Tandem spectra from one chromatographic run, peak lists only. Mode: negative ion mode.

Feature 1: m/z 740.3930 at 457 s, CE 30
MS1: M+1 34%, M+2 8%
+++ (> 40 %): 61.988 | + (≤ 10 %): 67.947

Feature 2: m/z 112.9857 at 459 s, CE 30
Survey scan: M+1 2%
+++ (> 40 %): 56.906, 97.439, 103.279, 106.314

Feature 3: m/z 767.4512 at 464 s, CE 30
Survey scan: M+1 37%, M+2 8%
+++ (> 40 %): 61.988, 101.008, 153.856, 156.201, 206.123, 596.603 | ++ (10–40 %): 58.035, 181.787

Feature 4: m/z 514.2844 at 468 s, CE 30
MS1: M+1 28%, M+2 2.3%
+++ (> 40 %): 514.284 | + (≤ 10 %): 57.142, 57.145, 67.878, 67.884, 97.438, 260.805

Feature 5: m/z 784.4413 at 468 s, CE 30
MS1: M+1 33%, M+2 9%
+++ (> 40 %): 61.988

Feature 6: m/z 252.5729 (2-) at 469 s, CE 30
+++ (> 40 %): 79.957, 252.572, 262.111 | ++ (10–40 %): 95.025, 97.437, 208.109, 425.186 | + (≤ 10 %): 74.515, 82.669, 97.444, 103.920, 163.077, 202.731, 222.859, 226.712, 231.669, 263.115, 302.816, 349.140

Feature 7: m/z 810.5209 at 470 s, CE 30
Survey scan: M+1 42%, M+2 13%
+++ (> 40 %): 61.988

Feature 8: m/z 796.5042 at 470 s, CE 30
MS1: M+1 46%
+++ (> 40 %): 61.988 | + (≤ 10 %): 85.030, 99.045, 397.279, 572.397, 573.402, 574.404

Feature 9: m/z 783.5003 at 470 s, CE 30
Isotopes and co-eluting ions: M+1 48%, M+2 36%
+++ (> 40 %): 61.988, 783.502 | + (≤ 10 %): 136.082, 285.699, 599.709

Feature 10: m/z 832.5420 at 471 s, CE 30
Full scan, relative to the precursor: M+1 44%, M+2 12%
+++ (> 40 %): 84.009

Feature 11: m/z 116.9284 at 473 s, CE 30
+++ (> 40 %): 85.900

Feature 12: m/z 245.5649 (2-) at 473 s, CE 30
+++ (> 40 %): 79.957, 245.565, 262.112 | ++ (10–40 %): 97.436, 229.018 | + (≤ 10 %): 62.968, 80.965, 91.774, 96.960, 97.443, 149.061, 263.115, 274.519, 285.979, 364.429, 411.166

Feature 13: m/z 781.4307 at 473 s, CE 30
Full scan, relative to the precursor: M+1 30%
+++ (> 40 %): 61.988, 383.266, 558.384, 559.388 | ++ (10–40 %): 58.019, 63.049, 86.907, 223.783, 229.794, 435.459, 518.817, 626.845, 643.471

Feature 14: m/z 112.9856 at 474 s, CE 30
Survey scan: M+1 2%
+++ (> 40 %): 55.696, 55.809, 56.283, 62.405, 63.956

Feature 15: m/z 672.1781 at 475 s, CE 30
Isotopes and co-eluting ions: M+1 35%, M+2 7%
+++ (> 40 %): 61.988 | + (≤ 10 %): 301.070

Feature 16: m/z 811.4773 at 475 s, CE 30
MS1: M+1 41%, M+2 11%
+++ (> 40 %): 61.988

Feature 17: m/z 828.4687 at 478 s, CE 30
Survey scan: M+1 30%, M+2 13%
+++ (> 40 %): 61.988 | + (≤ 10 %): 772.510

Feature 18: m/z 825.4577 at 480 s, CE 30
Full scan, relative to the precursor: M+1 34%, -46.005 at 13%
+++ (> 40 %): 180.910, 286.778, 650.098, 772.580

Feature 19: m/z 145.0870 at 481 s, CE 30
+++ (> 40 %): 99.081, 145.087

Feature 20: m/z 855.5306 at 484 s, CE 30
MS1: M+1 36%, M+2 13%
+++ (> 40 %): 61.988, 78.883, 125.094, 129.907, 187.980, 381.108, 397.262, 583.120, 771.265

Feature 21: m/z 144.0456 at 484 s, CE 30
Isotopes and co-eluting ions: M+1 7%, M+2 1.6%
+++ (> 40 %): 144.045 | ++ (10–40 %): 99.081 | + (≤ 10 %): 56.530, 68.854, 68.983, 103.717, 142.428

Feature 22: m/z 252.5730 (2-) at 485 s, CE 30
+++ (> 40 %): 79.957, 252.573, 262.112 | + (≤ 10 %): 61.988, 68.850, 68.853, 76.938, 80.965, 87.027, 96.960, 97.439, 101.868, 103.920, 144.718, 163.076, 167.071, 171.146, 219.592, 243.035, 263.115, 425.188

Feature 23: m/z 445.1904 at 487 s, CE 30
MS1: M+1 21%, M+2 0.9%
+++ (> 40 %): 96.960, 445.190

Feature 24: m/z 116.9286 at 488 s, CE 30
+++ (> 40 %): 52.288, 53.446, 81.127, 103.157, 103.599

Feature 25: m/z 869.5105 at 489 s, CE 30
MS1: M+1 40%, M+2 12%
+++ (> 40 %): 75.061, 451.229, 525.629, 772.827

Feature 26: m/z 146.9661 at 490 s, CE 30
+++ (> 40 %): 61.988 | ++ (10–40 %): 102.949 | + (≤ 10 %): 68.990, 68.993, 87.925, 123.946

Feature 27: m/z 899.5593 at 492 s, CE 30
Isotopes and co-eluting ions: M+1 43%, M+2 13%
+++ (> 40 %): 69.239, 70.605, 71.187, 92.547, 92.596, 97.439, 412.363, 550.962, 626.390

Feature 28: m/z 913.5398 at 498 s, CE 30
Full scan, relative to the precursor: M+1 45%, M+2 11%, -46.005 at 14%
+++ (> 40 %): 214.957, 256.963, 308.304, 520.099, 524.157, 712.063, 772.374

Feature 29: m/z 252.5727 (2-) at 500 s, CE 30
+++ (> 40 %): 79.957, 252.572, 262.112 | ++ (10–40 %): 425.187 | + (≤ 10 %): 68.850, 80.965, 96.960, 103.920, 163.076, 243.033, 263.115, 426.189

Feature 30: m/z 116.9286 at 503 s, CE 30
+++ (> 40 %): 67.728, 80.900, 93.814

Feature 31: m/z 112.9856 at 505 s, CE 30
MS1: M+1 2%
+++ (> 40 %): 72.215, 75.056, 92.412, 100.876, 110.717

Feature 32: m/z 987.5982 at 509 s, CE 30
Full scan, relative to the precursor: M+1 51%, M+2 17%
+++ (> 40 %): 70.930, 82.164, 92.253, 128.060, 585.619

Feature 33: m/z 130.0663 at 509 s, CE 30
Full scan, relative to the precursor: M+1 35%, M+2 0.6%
+++ (> 40 %): 61.706, 70.999, 84.789, 85.341, 97.440, 104.082

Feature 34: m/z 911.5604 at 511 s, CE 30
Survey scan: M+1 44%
+++ (> 40 %): 911.559 | ++ (10–40 %): 101.024 | + (≤ 10 %): 72.993, 75.009, 105.056, 293.328, 579.993, 772.600

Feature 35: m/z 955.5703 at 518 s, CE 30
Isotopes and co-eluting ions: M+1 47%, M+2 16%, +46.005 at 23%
+++ (> 40 %): 955.569 | + (≤ 10 %): 72.993, 75.009, 101.024, 105.055, 124.051, 222.911, 489.066, 636.844, 772.386

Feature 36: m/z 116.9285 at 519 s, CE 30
+++ (> 40 %): 51.245, 57.176, 64.162, 79.654, 80.929, 88.572, 97.440, 101.593, 101.651, 111.321

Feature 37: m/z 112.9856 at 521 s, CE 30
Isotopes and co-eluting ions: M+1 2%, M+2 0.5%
+++ (> 40 %): 52.043, 53.122, 67.797, 70.979, 75.455, 98.886, 101.721

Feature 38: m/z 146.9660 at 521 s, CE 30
+++ (> 40 %): 61.988 | ++ (10–40 %): 102.949 | + (≤ 10 %): 87.925, 123.946

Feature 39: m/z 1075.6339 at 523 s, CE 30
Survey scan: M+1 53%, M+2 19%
+++ (> 40 %): 85.635, 172.406, 188.417, 345.459, 427.653, 502.205, 516.738

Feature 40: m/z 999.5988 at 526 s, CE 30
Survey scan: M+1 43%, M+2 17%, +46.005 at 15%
+++ (> 40 %): 999.597 | + (≤ 10 %): 72.993, 101.024, 105.055, 111.060, 111.067, 223.142, 300.052, 787.936

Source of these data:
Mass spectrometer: Thermo Scientific Q Exactive Plus
Repository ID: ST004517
